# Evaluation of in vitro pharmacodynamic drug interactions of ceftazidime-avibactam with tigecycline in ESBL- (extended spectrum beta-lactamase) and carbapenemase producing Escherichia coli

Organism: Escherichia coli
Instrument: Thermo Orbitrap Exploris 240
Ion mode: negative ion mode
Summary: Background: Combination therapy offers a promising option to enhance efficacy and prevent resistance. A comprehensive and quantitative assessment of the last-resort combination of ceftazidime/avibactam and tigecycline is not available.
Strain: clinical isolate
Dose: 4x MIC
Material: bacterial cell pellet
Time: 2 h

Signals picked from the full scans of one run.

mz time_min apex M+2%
146.0417 11.48 2.3e5 -
146.0213 11.48 1.9e5 -
146.0695 11.48 1.9e5 -
184.9711 11.48 1.6e5 -
217.0831 11.48 1.5e5 -
814.1711 11.48 1.3e5 -
145.0508 11.48 1.1e5 -
146.0408 11.48 9.8e4 -
387.2255 11.48 7.6e4 -
133.0522 11.49 7.8e5 -
150.0594 11.49 7.3e5 -
133.0144 11.49 3.6e5 -
831.1371 11.49 1.5e5 -
78.9591 11.49 9.1e4 -
243.9768 11.49 8.1e4 -
102.0562 11.50 8.9e5 -
106.0696 11.50 4.8e5 -
191.0200 11.50 3.3e5 -
808.1181 11.50 2.0e5 -
100.9337 11.50 1.7e5 -
246.9713 11.50 1.6e5 -
152.0599 11.50 1.6e5 -
746.1005 11.50 1.2e5 -
205.9949 11.50 1.1e5 -
245.9713 11.51 1.6e6 1
183.9709 11.51 1.5e6 5
128.0355 11.51 1.4e6 -
315.0813 11.51 1.0e6 -
320.0980 11.51 7.5e5 -
187.9843 11.51 5.5e5 -
250.9881 11.51 5.4e5 -
168.0280 11.51 4.6e5 -
201.9815 11.51 3.0e5 -
331.0553 11.51 2.4e5 -
165.9604 11.51 2.1e5 -
336.0721 11.51 2.0e5 -
173.0447 11.51 2.0e5 -
325.1149 11.51 1.5e5 -
133.0523 11.52 9.0e5 -
117.0195 11.52 2.3e5 -
353.0375 11.52 2.0e5 -
228.0492 11.52 1.9e5 -
342.0801 11.52 1.9e5 -
227.9608 11.52 1.7e5 -
358.0542 11.52 1.2e5 -
233.0660 11.52 9.3e4 -
364.0623 11.52 9.0e4 -
337.0634 11.53 2.8e5 -
218.0672 11.53 1.1e5 -
359.0453 11.53 9.1e4 -
176.8436 11.53 9.1e4 -
61.0181 11.54 2.2e6 -
98.0249 11.54 3.0e5 -
133.9920 11.54 9.8e4 -
375.0193 11.54 7.7e4 -
245.1145 11.55 3.4e5 -
61.0181 11.56 2.1e6 -
305.0790 11.56 3.6e5 -
163.0403 11.56 2.8e5 -
310.0958 11.56 1.3e5 -
181.0509 11.56 1.1e5 -
304.9793 11.56 9.2e4 -
91.0554 11.56 9.1e4 -
311.0017 11.56 8.0e4 -
321.0532 11.56 7.6e4 -
136.8918 11.58 5.7e5 -
180.9910 11.58 2.8e5 -
218.9424 11.58 9.7e4 -
165.0195 11.60 3.7e5 -
135.0405 11.60 3.2e5 -
91.0506 11.60 3.1e5 -
235.9692 11.60 2.2e5 -
145.9827 11.60 1.2e5 -
237.9531 11.60 8.9e4 -
127.9722 11.60 7.9e4 -
132.0304 11.61 4.8e5 -
311.0508 11.61 1.2e5 -
194.9060 11.62 2.2e6 -
61.0182 11.62 2.1e6 -
134.8949 11.62 2.1e6 -
295.0767 11.62 6.1e5 -
155.0019 11.62 4.5e5 -
195.9061 11.62 2.9e5 -
132.9004 11.62 1.1e5 -
192.9116 11.62 1.1e5 -
135.8950 11.63 2.3e5 39
218.0469 11.63 1.0e5 -
146.9661 11.64 2.9e5 -
137.1047 11.64 1.7e5 -
274.1047 11.65 9.1e4 -
103.0038 11.65 8.6e4 -
61.0182 11.66 2.1e6 -
221.0215 11.66 4.9e5 -
251.9847 11.66 1.5e5 -
240.0289 11.66 9.4e4 -
194.9061 11.72 1.8e6 -
83.0252 11.72 3.5e5 -
179.0384 11.72 1.5e5 -
243.0625 11.72 7.8e4 -
231.0989 11.73 1.4e6 -
156.9911 11.74 5.0e5 -
235.9538 11.74 1.0e5 -
210.9319 11.74 8.0e4 -
345.0111 11.74 7.9e4 -
239.0676 11.74 7.9e4 -
61.0183 11.75 2.0e6 -
279.0601 11.76 7.8e4 -
196.9945 11.79 7.7e4 -
117.0195 11.81 6.3e5 -
188.0567 11.81 8.1e4 -
73.0296 11.85 8.4e5 -
156.9911 11.85 4.7e5 -
172.9581 11.85 2.1e5 -
119.9471 11.87 8.7e4 -
174.0410 11.89 3.8e5 -
117.0018 11.91 1.8e5 -
146.9661 11.92 1.7e6 -
236.9784 11.92 8.0e4 -
61.0181 11.93 2.1e6 -
117.0363 11.93 1.6e5 -
117.0162 11.94 2.7e5 -
117.0023 11.94 2.5e5 -
221.0045 11.94 1.0e5 -
117.0133 11.95 8.1e4 -
106.0412 11.96 1.2e5 -
117.0373 11.97 1.7e5 -
117.0167 11.98 5.5e5 -
300.9920 11.98 1.6e5 -
201.9971 11.99 1.0e6 -
117.0019 11.99 4.2e5 -
117.0361 11.99 3.2e5 -
273.0020 11.99 1.9e5 -
279.0100 11.99 1.8e5 -
117.0239 11.99 1.1e5 -
99.0089 12.00 1.2e6 -
257.0281 12.00 9.5e5 -
216.9447 12.00 7.4e5 2
171.0066 12.00 5.8e5 -
74.0329 12.00 2.1e5 -
199.0226 12.00 1.5e5 -
316.9659 12.00 1.3e5 -
294.9838 12.01 9.6e4 -
217.9449 12.01 8.8e4 -
61.0181 12.02 2.1e6 -
61.0182 12.05 2.1e6 -
99.0089 12.05 5.6e5 -
229.0120 12.06 2.7e5 -
401.0163 12.06 1.6e5 -
61.0182 12.08 2.1e6 -
194.9060 12.10 1.7e6 -
101.0245 12.10 9.4e5 -
347.0404 12.10 5.5e5 3
136.8918 12.10 4.3e5 -
179.0383 12.10 1.4e5 -
168.9910 12.10 1.2e5 -
229.9920 12.10 1.0e5 -
302.5338 12.11 5.4e5 -
165.0195 12.11 2.8e5 -
644.0301 12.11 2.0e5 12
67.3423 12.11 1.7e5 -
636.0430 12.11 9.0e4 -
628.0562 12.12 6.5e5 4
116.9287 12.12 5.7e5 -
155.0019 12.12 5.5e5 -
158.9393 12.12 3.1e5 -
313.9312 12.14 1.1e5 -
61.0182 12.15 1.8e6 -
131.0351 12.16 1.8e5 -
278.0007 12.16 1.1e5 -
286.9121 12.16 8.2e4 -
232.9249 12.17 7.7e4 -
243.0988 12.19 3.6e5 -
306.0499 12.19 3.2e5 -
196.9945 12.19 9.3e4 -
61.0182 12.21 2.0e6 -
313.0445 12.22 1.6e5 -
119.9471 12.22 8.8e4 -
146.9661 12.23 1.6e6 -
147.0300 12.23 2.0e5 -
61.0181 12.28 1.9e6 -
147.0301 12.28 1.5e6 -
247.0937 12.28 2.6e5 -
172.9581 12.28 2.3e5 -
410.0279 12.28 1.0e5 -
156.9910 12.29 4.7e5 -
83.0252 12.30 3.5e5 -
129.0195 12.31 2.5e5 -
61.9877 12.31 8.0e4 -
250.9818 12.33 1.4e5 -
61.9890 12.35 1.6e5 -
232.0077 12.35 1.1e5 -
61.0181 12.36 2.1e6 -
73.0296 12.36 5.0e5 -
156.9911 12.36 4.5e5 -
129.0195 12.36 4.1e5 -
766.1075 12.36 2.9e5 6
132.8680 12.36 2.7e5 -
562.0481 12.36 1.7e5 -
788.0896 12.36 1.3e5 -
134.8650 12.36 1.3e5 -
